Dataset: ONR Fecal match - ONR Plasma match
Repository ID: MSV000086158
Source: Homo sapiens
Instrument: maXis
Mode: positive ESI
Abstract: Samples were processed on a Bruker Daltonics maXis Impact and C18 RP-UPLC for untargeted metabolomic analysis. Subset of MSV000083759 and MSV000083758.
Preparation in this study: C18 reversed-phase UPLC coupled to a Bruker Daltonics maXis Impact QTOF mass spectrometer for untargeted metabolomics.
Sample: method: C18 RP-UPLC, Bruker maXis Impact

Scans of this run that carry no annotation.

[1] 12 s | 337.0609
337.0612|100 / 279.0553|73 / 204.0228|62 / 132.0019|43 / 146.0178|34 / 203.0755|30 / 233.0501|19 / 175.0444|19 / 178.0080|18 / 138.0515|14 / 217.0552|13 / 261.0445|12 / 221.0488|10 / 160.0328|10 / 96.9202|8 / 247.0643|8 / 235.0649|8 / 221.0849|7

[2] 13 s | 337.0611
337.0610|100 / 204.0234|65 / 279.0550|61 / 132.0021|42 / 203.0753|35 / 146.0177|32 / 178.0075|22 / 233.0495|20 / 175.0446|20 / 138.0510|13 / 261.0450|12 / 221.0503|10 / 217.0539|9 / 235.0654|8 / 160.0332|7 / 247.0648|7 / 280.0591|7 / 221.0864|6

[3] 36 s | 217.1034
217.1033|100 / 95.0596|11 / 84.9588|9 / 132.0472|6 / 106.0635|6

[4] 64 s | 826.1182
622.0277|100 / 188.0701|46 / 623.0361|22 / 249.0614|14 / 205.0977|11 / 189.0703|7 / 624.0344|6 / 747.0242|5 / 644.0158|5

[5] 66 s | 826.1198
622.0267|100 / 188.0703|38 / 249.0600|20 / 205.0982|18 / 623.0236|15 / 189.0726|10 / 175.0299|6 / 747.0068|5 / 684.9785|5

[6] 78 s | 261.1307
261.1297|100 / 86.0958|13 / 84.0441|13 / 130.0481|7 / 169.0801|6 / 244.9253|5 / 198.9089|5

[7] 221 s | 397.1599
397.1600|100 / 361.1818|9 / 160.9921|2 / 179.0050|2 / 234.1455|2

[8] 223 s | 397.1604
397.1594|100 / 361.1805|10

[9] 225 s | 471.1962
471.1960|100 / 435.2234|7 / 156.0758|6 / 311.0767|4 / 156.0081|3 / 353.0961|2 / 468.2486|2 / 108.0430|2 / 97.0313|2

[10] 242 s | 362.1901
362.1890|100 / 133.0850|48 / 218.1579|39 / 90.9776|26 / 207.0526|25

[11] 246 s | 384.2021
384.2044|100 / 89.0589|8 / 206.9276|7 / 357.1836|7

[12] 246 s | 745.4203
745.4188|100 / 133.0836|1

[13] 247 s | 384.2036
384.2027|100 / 331.2093|14 / 177.1103|13

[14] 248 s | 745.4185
745.4171|100 / 664.0562|5

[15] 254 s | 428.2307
428.2307|100 / 425.7136|8 / 233.0760|7 / 89.0585|5

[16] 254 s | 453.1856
453.1862|100 / 417.2110|9 / 418.2203|3 / 436.2635|2 / 272.1988|2 / 450.2499|1 / 434.2563|1

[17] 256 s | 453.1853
450.2436|100 / 453.1854|78 / 450.7439|73 / 451.2481|19 / 436.2700|4 / 417.2086|4 / 129.0681|3

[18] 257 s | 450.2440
450.2427|100 / 447.2345|7 / 89.0587|7 / 436.2673|6 / 80.9460|5 / 133.0838|5 / 434.2430|4 / 447.7362|4

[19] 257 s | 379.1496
379.1496|100 / 233.0776|3

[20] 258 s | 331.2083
331.2094|100 / 255.1115|16 / 227.1228|11 / 329.1928|8 / 210.0836|4 / 243.1602|4

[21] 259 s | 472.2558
472.2550|100 / 469.2433|5 / 89.0594|4 / 290.2123|4 / 470.2411|3 / 133.0843|3 / 177.1129|2 / 469.7510|2 / 140.0648|2

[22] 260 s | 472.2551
472.2566|100 / 469.2602|9 / 290.2090|9 / 469.7442|7 / 144.0774|6 / 135.0019|5

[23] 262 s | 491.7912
489.1612|100 / 490.1641|26 / 133.0857|10 / 453.1834|9 / 144.0741|6 / 164.9152|6 / 489.2541|5 / 220.9286|5

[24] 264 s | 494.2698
491.1598|100 / 492.1593|30 / 494.2675|16 / 332.2255|15 / 492.2902|9 / 455.1786|5 / 133.0859|5 / 355.0449|4 / 453.1837|3

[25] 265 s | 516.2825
516.2840|100 / 134.0867|4 / 333.0616|4 / 144.0757|3 / 513.2828|3 / 514.2796|3

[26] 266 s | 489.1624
489.1625|100 / 453.1801|9 / 355.0400|6 / 454.1967|5 / 457.2551|4 / 455.1792|4 / 410.0457|3

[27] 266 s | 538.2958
538.2968|100 / 209.1163|30 / 135.0791|17 / 173.0949|6 / 177.0308|4 / 171.0818|3 / 133.0853|3 / 89.0584|3 / 535.2850|3 / 207.0849|2 / 251.1255|2 / 177.1112|2 / 195.1012|1 / 210.1198|1 / 162.0183|1 / 136.0833|1 / 121.0636|1 / 132.0499|1

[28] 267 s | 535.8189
209.1161|100 / 135.0797|47 / 173.0937|39 / 133.0850|20 / 177.0327|19 / 144.0745|17 / 177.1129|14 / 89.0574|14 / 136.0836|12 / 191.1089|11 / 210.1202|11 / 534.2921|9

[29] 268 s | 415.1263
415.1253|100 / 379.1491|7 / 247.0441|3 / 228.0335|3 / 246.0432|3

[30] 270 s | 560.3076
560.3071|100 / 387.2120|8 / 347.2216|5 / 217.0293|4 / 405.2262|4 / 166.0871|4 / 288.9200|4 / 199.0194|3

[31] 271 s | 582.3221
582.3231|100 / 89.0584|4 / 177.1116|3 / 221.1410|2 / 144.0779|2 / 580.3176|2 / 133.0795|2

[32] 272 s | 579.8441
89.0573|100 / 144.0751|98 / 177.1087|87 / 80.9503|83 / 578.2983|79 / 263.1205|62

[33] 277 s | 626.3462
623.0297|100 / 624.0361|29 / 626.3452|19 / 541.0095|10 / 478.9955|6 / 622.0206|5 / 539.9996|4 / 416.9803|4

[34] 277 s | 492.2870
364.2550|100 / 328.2354|43 / 346.2403|38

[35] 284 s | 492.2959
492.2944|100 / 346.2371|14 / 154.9288|10 / 172.9413|6 / 490.2798|5

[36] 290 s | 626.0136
623.0311|100 / 624.0364|19 / 622.0273|14 / 541.0112|11 / 626.0092|9 / 540.0090|6 / 477.9923|4 / 393.9749|3

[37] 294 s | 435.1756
435.1764|100 / 399.2027|14 / 418.2542|9 / 290.2084|6 / 274.2206|4 / 89.0614|4

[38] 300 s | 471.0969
164.9194|100 / 142.9380|22 / 308.2232|6 / 253.1936|5 / 161.1321|5 / 435.1717|5 / 179.9791|4 / 290.2089|4 / 469.2000|4 / 468.2986|4 / 97.0654|4 / 304.2313|4 / 165.9193|4 / 197.1281|3

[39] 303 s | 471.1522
471.1526|100 / 435.1753|12 / 164.9194|11 / 437.1704|4 / 290.2086|3 / 353.1588|3 / 142.9360|3 / 436.1771|3 / 291.2018|2

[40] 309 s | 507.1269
507.1299|100 / 471.1505|15 / 473.1555|9 / 472.1476|5

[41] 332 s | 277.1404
201.0440|100 / 219.0562|42 / 173.0492|9 / 84.9577|7 / 220.0606|6 / 277.1385|5 / 171.0322|4 / 202.0454|4

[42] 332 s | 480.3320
480.3333|100 / 316.2627|77 / 317.2615|14 / 334.2739|12 / 142.9344|8 / 209.1262|5

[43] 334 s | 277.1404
201.0452|100 / 219.0547|46 / 202.0468|21 / 277.1398|12 / 173.0497|11 / 171.0343|7 / 129.0699|6 / 133.1026|5 / 84.9573|5 / 129.0296|5 / 212.9450|5

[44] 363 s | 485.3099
485.3088|100 / 483.2972|10 / 106.0728|3

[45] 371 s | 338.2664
338.2663|100 / 336.2531|10 / 194.1093|5

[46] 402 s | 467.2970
467.2968|100 / 465.2785|15 / 147.1117|4 / 464.2629|4

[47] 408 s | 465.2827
465.2836|100 / 463.2680|21 / 319.2245|11 / 262.9214|10

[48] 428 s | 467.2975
467.3004|100 / 465.2863|12 / 278.9576|4

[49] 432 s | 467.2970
467.2962|100 / 429.3411|7 / 133.0628|6 / 351.1821|5 / 161.1309|4

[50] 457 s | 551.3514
551.3543|100 / 315.1877|6 / 345.2339|5 / 353.2728|5

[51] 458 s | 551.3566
551.3548|100 / 345.2378|5

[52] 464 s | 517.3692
517.3693|100 / 446.2304|12 / 343.2172|4 / 447.2435|4 / 345.2266|3 / 193.0822|2

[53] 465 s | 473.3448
473.3441|100 / 140.0367|17 / 345.2475|3

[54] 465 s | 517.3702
517.3701|100 / 446.2303|20 / 343.2208|8 / 479.1418|4

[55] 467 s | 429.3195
429.3173|100 / 311.2933|21 / 312.3102|5

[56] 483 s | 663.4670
663.4647|100 / 345.2423|6 / 661.4684|3 / 344.2261|2

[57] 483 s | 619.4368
619.4407|100 / 540.0049|89 / 477.9904|31 / 393.9692|22 / 558.0131|22 / 475.9910|16 / 455.9852|14 / 541.0084|11 / 415.9729|11 / 331.9517|10 / 413.9759|8 / 289.9403|7 / 351.9615|5 / 311.9457|4 / 321.2381|4 / 457.9778|4 / 274.9319|3 / 352.9423|3

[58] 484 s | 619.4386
619.4390|100 / 540.0056|73 / 477.9905|30 / 558.0173|26 / 475.9941|19 / 455.9888|18 / 393.9694|18 / 413.9775|10 / 331.9523|10 / 415.9761|9 / 351.9593|7 / 541.0028|6 / 311.9398|6 / 457.9893|5 / 290.9253|5 / 333.9465|4 / 125.9906|4 / 289.9456|4

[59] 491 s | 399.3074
399.3080|100 / 343.2196|24 / 311.2930|11 / 344.2325|4

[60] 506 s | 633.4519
633.4545|100 / 519.2587|4 / 631.3690|4
